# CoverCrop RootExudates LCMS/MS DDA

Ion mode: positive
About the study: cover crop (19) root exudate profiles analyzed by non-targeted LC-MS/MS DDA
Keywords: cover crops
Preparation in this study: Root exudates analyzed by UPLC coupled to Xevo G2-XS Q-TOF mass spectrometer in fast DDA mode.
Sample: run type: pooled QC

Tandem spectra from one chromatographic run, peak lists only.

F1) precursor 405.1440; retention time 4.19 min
DOMINANT (over 50%) | 347.170
MAJOR (20 to 50%) | 388.186 361.144 345.197 319.139 305.119 290.083 272.211 253.163 218.116 191.124 190.068 135.065 135.045 112.113
MINOR (5 to 20%) | 323.133 289.998 206.142

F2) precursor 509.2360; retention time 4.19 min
DOMINANT (over 50%) | 450.307 438.250 438.235 437.194 383.065 311.179 305.983 271.128 148.046 140.037 131.046 104.108 100.078
MAJOR (20 to 50%) | 458.228 395.184 312.020 237.166 155.017

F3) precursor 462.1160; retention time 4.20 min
DOMINANT (over 50%) | 300.086
MINOR (5 to 20%) | 301.091

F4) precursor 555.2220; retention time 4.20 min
DOMINANT (over 50%) | 537.179 511.365 497.259 488.140 477.308 468.233 419.236 411.224 393.210 314.206 302.108 297.065 291.141 285.147 251.060 204.029 187.064
MAJOR (20 to 50%) | 319.161

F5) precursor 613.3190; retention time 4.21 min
DOMINANT (over 50%) | 597.401 596.254 577.079 508.093 479.006 422.699 390.185 307.163 126.059
MAJOR (20 to 50%) | 601.826 532.974 518.263 465.344 317.047 241.076 221.154 207.073 123.040

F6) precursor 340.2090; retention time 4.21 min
DOMINANT (over 50%) | 112.111
MAJOR (20 to 50%) | 93.069
MINOR (5 to 20%) | 300.043 269.134 266.054 237.110 235.076 229.146 213.878 212.112 212.085 208.171 190.022 177.059 168.102 100.114 94.070 70.072

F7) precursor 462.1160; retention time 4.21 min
DOMINANT (over 50%) | 300.086
MINOR (5 to 20%) | 301.085
TRACE (up to 5%) | 301.105 274.190 268.093 174.147

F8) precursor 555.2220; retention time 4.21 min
DOMINANT (over 50%) | 532.625 526.226 519.757 465.192 440.279 438.201 415.122 375.104 361.179 334.171 313.073 306.155 299.077 207.152 187.076 112.112 70.065
MAJOR (20 to 50%) | 172.139

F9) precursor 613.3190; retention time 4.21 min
DOMINANT (over 50%) | 570.337 467.163 385.203 315.104 283.173
MAJOR (20 to 50%) | 603.727 514.106 509.284 461.245 427.118 408.189 372.971 356.100 341.202 272.165 262.170 208.097 177.121

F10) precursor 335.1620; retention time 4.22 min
DOMINANT (over 50%) | 335.165 235.076 210.147
MAJOR (20 to 50%) | 318.205 272.206 254.101 253.237 253.132 226.062 215.054 163.045 136.094 113.119 112.112 85.031 83.053 70.069 70.063

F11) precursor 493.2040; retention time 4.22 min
DOMINANT (over 50%) | 458.189 436.027 394.269 394.258 380.262 363.164 268.114 262.168 246.099 243.110 180.069 171.161 166.061 103.043
MAJOR (20 to 50%) | 476.314 470.785 250.150 234.109

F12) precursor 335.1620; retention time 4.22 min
DOMINANT (over 50%) | 318.217 215.055 210.153 128.069 70.066
MAJOR (20 to 50%) | 335.165 292.176 289.116 253.167 224.146 215.063 211.161 210.137 169.098 136.119 128.080 112.116 91.050

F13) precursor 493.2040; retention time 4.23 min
DOMINANT (over 50%) | 413.817 377.219 371.151 359.176 320.983 305.089 286.130 246.143 230.054 156.988 152.051 146.128 56.055
MAJOR (20 to 50%) | 453.041 450.273 391.221 345.065 156.977

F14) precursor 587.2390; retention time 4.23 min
DOMINANT (over 50%) | 541.258
MAJOR (20 to 50%) | 542.256
MINOR (5 to 20%) | 542.276 512.890
TRACE (up to 5%) | 587.238 555.268 550.144 501.273 486.150 482.134 427.215 393.037 357.183 345.148 327.101 324.154 298.181 228.141

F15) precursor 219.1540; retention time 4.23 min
DOMINANT (over 50%) | 137.108
MINOR (5 to 20%) | 138.112 120.079
TRACE (up to 5%) | 145.100 144.081 143.076 139.053 138.091 138.056 138.051 121.086 121.004 120.087 117.073 110.095 105.036 95.064 85.058

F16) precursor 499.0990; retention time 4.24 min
DOMINANT (over 50%) | 337.069
MINOR (5 to 20%) | 483.297 439.217 415.279 413.116 409.092 401.182 362.079 338.083 338.067 321.149 314.095 246.145 211.095 129.117
TRACE (up to 5%) | 420.327 388.219 226.158

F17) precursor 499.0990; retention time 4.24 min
DOMINANT (over 50%) | 337.068
MAJOR (20 to 50%) | 337.085
MINOR (5 to 20%) | 481.216 391.183 391.085 358.212 355.195 349.136 348.160 338.082 338.071 328.185 254.152 246.104 216.128 125.046 116.048 109.072

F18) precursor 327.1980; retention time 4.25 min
DOMINANT (over 50%) | 204.982 188.128 112.113
MINOR (5 to 20%) | 240.090 228.068 198.120 195.077 195.068 189.133 160.985 139.079 121.071 106.049 100.113
TRACE (up to 5%) | 254.119 252.198 245.052 83.089

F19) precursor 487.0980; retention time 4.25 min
DOMINANT (over 50%) | 325.069
MINOR (5 to 20%) | 470.265 469.109 427.241 389.253 388.150 326.081 326.067 263.016 244.182 131.075 125.069
TRACE (up to 5%) | 434.314 388.198 279.058 230.130 204.976 162.049

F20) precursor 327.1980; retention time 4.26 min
DOMINANT (over 50%) | 204.979 188.129 112.113
MAJOR (20 to 50%) | 106.049
MINOR (5 to 20%) | 281.158 245.136 209.139 199.098 189.131 180.883 165.099 160.987 113.122 113.116 106.058 91.056 83.083 56.063

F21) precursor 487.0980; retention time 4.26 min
DOMINANT (over 50%) | 325.069
MINOR (5 to 20%) | 326.083 263.028 185.043
TRACE (up to 5%) | 443.228 429.118 425.243 337.069 318.194 305.220 281.998 226.037 215.092 195.976 166.034 151.045 139.051 127.080

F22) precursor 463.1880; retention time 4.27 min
DOMINANT (over 50%) | 349.185 249.086 240.092 112.112
MAJOR (20 to 50%) | 401.219 359.043 352.222 324.213 301.071 265.167 240.147 215.142 210.113 177.140 149.072 138.050 124.047 120.083

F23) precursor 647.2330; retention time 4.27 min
DOMINANT (over 50%) | 647.238
MINOR (5 to 20%) | 603.307
TRACE (up to 5%) | 642.047 615.744 605.297 595.230 475.249 466.138 464.124 414.115 407.151 383.204 345.142 329.189 276.126 189.061 175.124 108.060

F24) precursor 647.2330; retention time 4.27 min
DOMINANT (over 50%) | 647.236
MAJOR (20 to 50%) | 603.320
MINOR (5 to 20%) | 639.766 630.198 629.213 620.414 620.276 591.362 563.228 546.233 484.194 427.203 403.127 373.098 315.188 288.141 213.154 211.178

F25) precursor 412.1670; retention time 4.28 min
DOMINANT (over 50%) | 395.129 394.215 369.179 277.046 250.151 243.155 207.075 174.154 149.026 126.049 112.112 111.053
MAJOR (20 to 50%) | 372.177 312.087 269.223 260.135 222.961 112.117

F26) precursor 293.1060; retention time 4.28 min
DOMINANT (over 50%) | 210.998
MAJOR (20 to 50%) | 167.017 150.108
MINOR (5 to 20%) | 276.066 247.086 212.140 211.147 208.084 207.159 176.082 167.006 165.003 164.996 149.023 139.023 111.060 108.079 105.074

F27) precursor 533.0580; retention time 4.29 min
DOMINANT (over 50%) | 429.048 352.999 204.983
MAJOR (20 to 50%) | 309.032
MINOR (5 to 20%) | 489.378 430.051 412.049 411.039 371.009 370.229 309.045 232.975 205.988 144.107
TRACE (up to 5%) | 489.396 465.667 207.065 125.095

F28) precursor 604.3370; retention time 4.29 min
DOMINANT (over 50%) | 587.325 177.118 133.090
MAJOR (20 to 50%) | 588.320 531.736 315.094 305.167 261.129 239.156 222.156 217.112 199.102 177.109 155.073 133.081 89.063
MINOR (5 to 20%) | 440.786 117.088

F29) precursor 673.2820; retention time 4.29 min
DOMINANT (over 50%) | 598.970 531.190 464.237 349.242 342.145 311.215 309.141 309.120 306.150 285.940 193.159 127.096
MAJOR (20 to 50%) | 658.766 646.317 567.254 218.052 198.079 109.107

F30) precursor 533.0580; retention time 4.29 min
DOMINANT (over 50%) | 429.053 352.998
MAJOR (20 to 50%) | 430.056 309.030 204.985
MINOR (5 to 20%) | 489.386 411.052 411.031 371.007 354.005 263.024 204.976
TRACE (up to 5%) | 430.038 357.018 342.020 232.975 206.987 112.114

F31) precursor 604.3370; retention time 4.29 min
DOMINANT (over 50%) | 133.085
MAJOR (20 to 50%) | 604.331 587.335 587.315 221.150 155.070
MINOR (5 to 20%) | 393.213 393.075 381.082 305.165 217.105 203.166 178.125 173.077 151.098 131.070 99.053 99.048

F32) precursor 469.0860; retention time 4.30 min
DOMINANT (over 50%) | 307.057
MINOR (5 to 20%) | 308.062 204.983
TRACE (up to 5%) | 451.219 429.045 353.007 226.149 207.073 207.062 149.025

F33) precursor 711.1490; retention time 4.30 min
DOMINANT (over 50%) | 429.052
MINOR (5 to 20%) | 488.091 487.093 430.056 353.000
TRACE (up to 5%) | 693.500 488.113 453.346 447.069 436.224 428.098 423.092 399.147 353.026 352.986 314.184 285.131 204.978

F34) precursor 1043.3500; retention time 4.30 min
DOMINANT (over 50%) | 1043.338
TRACE (up to 5%) | 1026.804 963.918 945.290 926.669 921.282 875.220 812.308 811.771 788.259 788.103 776.442 765.695 735.211 692.167 596.102 431.333 169.052

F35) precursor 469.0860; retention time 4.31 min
DOMINANT (over 50%) | 307.058
MINOR (5 to 20%) | 308.065 204.982
TRACE (up to 5%) | 429.049 352.995 149.026

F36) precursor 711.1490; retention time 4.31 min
DOMINANT (over 50%) | 429.052
MINOR (5 to 20%) | 601.635 487.105 487.084 430.053 204.985
TRACE (up to 5%) | 658.318 589.215 567.434 552.159 488.095 470.394 411.044 371.008 352.992 341.245 315.129 268.073

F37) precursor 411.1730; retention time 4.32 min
DOMINANT (over 50%) | 394.261 394.176 352.183 266.092 250.147 205.083 198.031 197.012 112.112
MAJOR (20 to 50%) | 313.047 294.098 291.129 283.164 253.152 199.111 196.071 144.073 70.070

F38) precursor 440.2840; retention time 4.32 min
DOMINANT (over 50%) | 241.192 227.175
MAJOR (20 to 50%) | 398.223 323.211 315.034 298.110 243.032 227.186 169.028
MINOR (5 to 20%) | 381.245 360.109 322.240 315.161 312.983 228.179 214.148 155.094 112.110

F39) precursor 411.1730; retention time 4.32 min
DOMINANT (over 50%) | 351.224 250.138 178.131
MAJOR (20 to 50%) | 394.259 376.170 352.210 337.234 331.214 329.105 312.200 292.144 281.160 231.137 230.082 183.086 155.093 113.095 112.113

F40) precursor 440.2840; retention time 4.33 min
DOMINANT (over 50%) | 440.282 241.189 227.183
MAJOR (20 to 50%) | 422.241 405.257 394.230 390.031 363.168 352.053 341.144 284.228 279.162 229.158 182.114 157.109 123.064 112.114
MINOR (5 to 20%) | 112.099

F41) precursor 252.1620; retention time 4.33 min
DOMINANT (over 50%) | 189.131 151.076
MAJOR (20 to 50%) | 223.163 207.135 178.099 161.130
MINOR (5 to 20%) | 208.139 174.111 163.077 135.088 133.098 133.072 123.086 119.086 115.058 111.089 105.069 95.054

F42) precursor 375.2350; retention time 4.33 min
DOMINANT (over 50%) | 293.187
MAJOR (20 to 50%) | 276.171 276.157 275.180
MINOR (5 to 20%) | 294.193 277.167 261.140 261.128 204.984
TRACE (up to 5%) | 352.994 329.190 275.196 227.062 226.093 216.137 159.106 149.022 143.095

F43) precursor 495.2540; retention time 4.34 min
DOMINANT (over 50%) | 482.734 452.252 432.139 413.723 306.167 275.072 271.059 226.161 225.056 207.071 181.093 168.048 151.112 149.030
MAJOR (20 to 50%) | 392.160 292.111 208.120 105.108

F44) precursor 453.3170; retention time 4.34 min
DOMINANT (over 50%) | 435.340 435.322 337.017 226.192
MAJOR (20 to 50%) | 435.234 347.191 338.032 337.249 337.201 334.183 325.198 283.178 236.014 210.146 209.168 149.031 114.089 83.056

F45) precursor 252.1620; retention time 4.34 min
DOMINANT (over 50%) | 223.154 151.075
MAJOR (20 to 50%) | 207.146 207.136 178.103 151.081 119.088
MINOR (5 to 20%) | 189.131 179.107 178.093 165.089 163.077 162.134 152.080 137.094 123.083 121.103 121.066

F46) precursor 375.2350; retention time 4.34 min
DOMINANT (over 50%) | 293.187 276.160
MAJOR (20 to 50%) | 294.189 261.131 204.982
MINOR (5 to 20%) | 353.002 275.176 204.991 149.024
TRACE (up to 5%) | 358.255 295.212 275.190 258.159 216.109 167.038 160.994 149.033 131.130

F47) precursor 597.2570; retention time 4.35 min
DOMINANT (over 50%) | 581.391 580.410 468.312 467.322 454.329 355.218 341.249
MAJOR (20 to 50%) | 557.163 500.114 491.130 467.197 451.180 374.159 308.202 297.130 269.078 268.114 265.114

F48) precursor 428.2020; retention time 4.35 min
DOMINANT (over 50%) | 410.230 410.213
MAJOR (20 to 50%) | 411.221 392.216 310.172 222.162 135.087 112.111
MINOR (5 to 20%) | 386.186 371.119 282.157 273.119 267.128 212.141 210.147 141.023 130.058 101.061

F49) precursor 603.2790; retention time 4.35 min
DOMINANT (over 50%) | 586.334 586.301 556.364 531.265 524.277 515.251 508.220 505.215 404.121 380.097 379.026 321.111 261.156 247.123 228.116 207.081 127.103 122.030

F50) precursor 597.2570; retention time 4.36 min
DOMINANT (over 50%) | 581.407 580.415 537.306 454.328 355.234 251.103
MAJOR (20 to 50%) | 580.393 562.403 551.213 535.217 493.567 493.193 330.111 311.197 162.097 114.090 112.112 100.078

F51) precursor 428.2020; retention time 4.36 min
DOMINANT (over 50%) | 410.222
MAJOR (20 to 50%) | 428.202 411.229 411.212
MINOR (5 to 20%) | 410.178 383.132 328.167 317.050 301.150 244.163 236.158 230.159 217.065 200.105 183.128 173.084 123.088 109.063

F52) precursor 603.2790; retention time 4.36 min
DOMINANT (over 50%) | 536.303 519.247 439.331
MAJOR (20 to 50%) | 584.325 544.163 492.325 470.205 380.124 379.041 373.189 272.178 272.081 267.193 263.052 229.117 120.079 108.062 83.080

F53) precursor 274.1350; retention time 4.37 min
DOMINANT (over 50%) | 170.118 88.040 83.087
MAJOR (20 to 50%) | 257.175 193.106 175.091 147.099 87.044 85.027
MINOR (5 to 20%) | 193.098 192.071 176.073 174.107 157.049 148.121 143.082 126.097 126.090

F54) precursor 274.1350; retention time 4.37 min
DOMINANT (over 50%) | 83.086
MAJOR (20 to 50%) | 170.123 170.114 129.058 126.091 88.039 87.048
MINOR (5 to 20%) | 237.085 193.095 193.070 192.113 176.114 157.049 149.023 147.119 126.105 111.049 95.026

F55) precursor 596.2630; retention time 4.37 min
DOMINANT (over 50%) | 579.263 413.183 360.113 152.060
MAJOR (20 to 50%) | 580.256 551.229 545.842 539.285 510.076 467.230 466.206 438.232 438.215 373.082 372.174 322.085 248.066 215.052

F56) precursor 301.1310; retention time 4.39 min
DOMINANT (over 50%) | 284.164 259.121 259.107 219.109 171.107 158.098 121.105
MAJOR (20 to 50%) | 261.076 219.149 204.947 201.104 173.098 159.100 145.102 135.119 114.108 84.085 73.068

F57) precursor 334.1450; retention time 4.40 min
DOMINANT (over 50%) | 216.079 188.086
MINOR (5 to 20%) | 252.135 234.090 189.085 112.113 83.087
TRACE (up to 5%) | 252.112 234.119 234.102 215.055 210.145 191.071 189.094 187.084 175.098 163.078 155.087

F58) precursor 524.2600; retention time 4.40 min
DOMINANT (over 50%) | 506.269 470.262
MAJOR (20 to 50%) | 507.286 506.297 506.253 489.284 489.270 488.282 488.263 481.282 480.934 455.135 371.154 344.126 244.164 190.122
MINOR (5 to 20%) | 226.141 208.134

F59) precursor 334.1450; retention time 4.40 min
DOMINANT (over 50%) | 188.084
MAJOR (20 to 50%) | 216.079 112.113
MINOR (5 to 20%) | 293.136 252.106 234.118 234.102
TRACE (up to 5%) | 316.203 297.058 217.082 205.987 157.068 152.110 135.082 114.099 113.065 107.093 91.057

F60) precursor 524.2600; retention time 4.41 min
DOMINANT (over 50%) | 507.283 488.269 471.254 470.257 108.085
MAJOR (20 to 50%) | 506.289 489.280 471.271 470.243 465.383 462.154 442.158 338.184 336.055 208.134 190.129 190.119 112.112

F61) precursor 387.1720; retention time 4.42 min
DOMINANT (over 50%) | 327.090
MAJOR (20 to 50%) | 229.068 217.111 112.114
MINOR (5 to 20%) | 329.158 328.245 306.129 298.164 289.147 280.145 234.185 217.097 206.023 156.117 149.011 147.994 138.131 104.063

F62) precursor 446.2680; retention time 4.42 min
DOMINANT (over 50%) | 365.209 133.086 103.076
MAJOR (20 to 50%) | 446.264 364.183 276.111 213.087 181.140 89.061
MINOR (5 to 20%) | 429.142 365.113 348.183 347.016 316.233 271.157 237.128 112.112 105.079

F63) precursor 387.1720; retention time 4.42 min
DOMINANT (over 50%) | 327.085 217.104
MAJOR (20 to 50%) | 306.152 305.191 229.059 112.110
MINOR (5 to 20%) | 356.226 343.119 328.087 287.174 275.120 272.151 232.112 146.092 136.090 113.126 109.108 100.110

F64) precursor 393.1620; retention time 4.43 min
DOMINANT (over 50%) | 375.242 311.130 305.150 293.186 278.112 203.083 194.091 127.039 112.113 70.069
MAJOR (20 to 50%) | 336.232 244.085 223.095 208.169 200.028 95.054 94.027 88.041

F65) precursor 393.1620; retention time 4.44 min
DOMINANT (over 50%) | 376.244 376.104 375.288 375.106 350.096 349.132 301.113 296.158 285.137 217.123 199.190 195.033 149.024 127.045 114.096 105.027 95.086
MAJOR (20 to 50%) | 315.224

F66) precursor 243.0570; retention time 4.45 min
DOMINANT (over 50%) | 198.066 172.085
MAJOR (20 to 50%) | 172.093 145.076
MINOR (5 to 20%) | 199.069 170.071
TRACE (up to 5%) | 200.086 173.087 173.079 170.082 157.065 130.071 103.058 70.034

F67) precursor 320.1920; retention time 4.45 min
DOMINANT (over 50%) | 320.195 302.213 274.221
MAJOR (20 to 50%) | 303.211 278.236 278.220 256.213 239.099 187.143 152.147
MINOR (5 to 20%) | 303.226 260.123 229.201 193.056 177.137 176.147 145.022 138.054

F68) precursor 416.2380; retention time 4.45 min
DOMINANT (over 50%) | 316.175 172.134 112.111
MAJOR (20 to 50%) | 112.120
MINOR (5 to 20%) | 374.208 317.187 306.085 275.181 274.166 187.065 177.104 172.142 145.051 135.093 127.044 97.039 95.059 84.083

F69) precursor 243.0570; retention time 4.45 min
DOMINANT (over 50%) | 198.067 172.087
MINOR (5 to 20%) | 173.091 170.076 170.068 145.077
TRACE (up to 5%) | 200.080 199.076 171.072 116.051 103.052

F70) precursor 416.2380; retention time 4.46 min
DOMINANT (over 50%) | 316.176 172.132 112.112
MAJOR (20 to 50%) | 334.184 317.181 316.190 172.143
MINOR (5 to 20%) | 336.264 274.166 251.061 226.055 216.085 205.078 187.058 173.138 138.100 127.045 109.031

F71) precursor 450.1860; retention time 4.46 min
DOMINANT (over 50%) | 126.055
MAJOR (20 to 50%) | 432.201 208.135 207.065
MINOR (5 to 20%) | 433.212 433.193 351.107 149.024 108.047
TRACE (up to 5%) | 350.133 274.075 226.144 209.139 127.056 110.100 109.028 108.084 98.064

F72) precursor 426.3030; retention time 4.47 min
DOMINANT (over 50%) | 213.198 114.093
MAJOR (20 to 50%) | 256.124 241.199 214.143 112.111
MINOR (5 to 20%) | 390.291 382.217 347.189 289.138 267.070 227.178 224.137 214.198 186.147 123.045 121.106 103.038

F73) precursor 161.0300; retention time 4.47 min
DOMINANT (over 50%) | 77.041
MAJOR (20 to 50%) | 131.095 105.039 105.031
MINOR (5 to 20%) | 146.098 115.056 92.063
TRACE (up to 5%) | 145.081 134.106 120.056 119.086 118.068 117.070 116.060 106.037 103.020 102.037 78.052

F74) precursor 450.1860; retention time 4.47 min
DOMINANT (over 50%) | 432.204 208.134 126.056
MAJOR (20 to 50%) | 207.065
MINOR (5 to 20%) | 433.205 226.148 149.025 109.029 108.046 97.030
TRACE (up to 5%) | 393.197 350.120 334.200 209.136 208.070 112.118 110.096 98.058
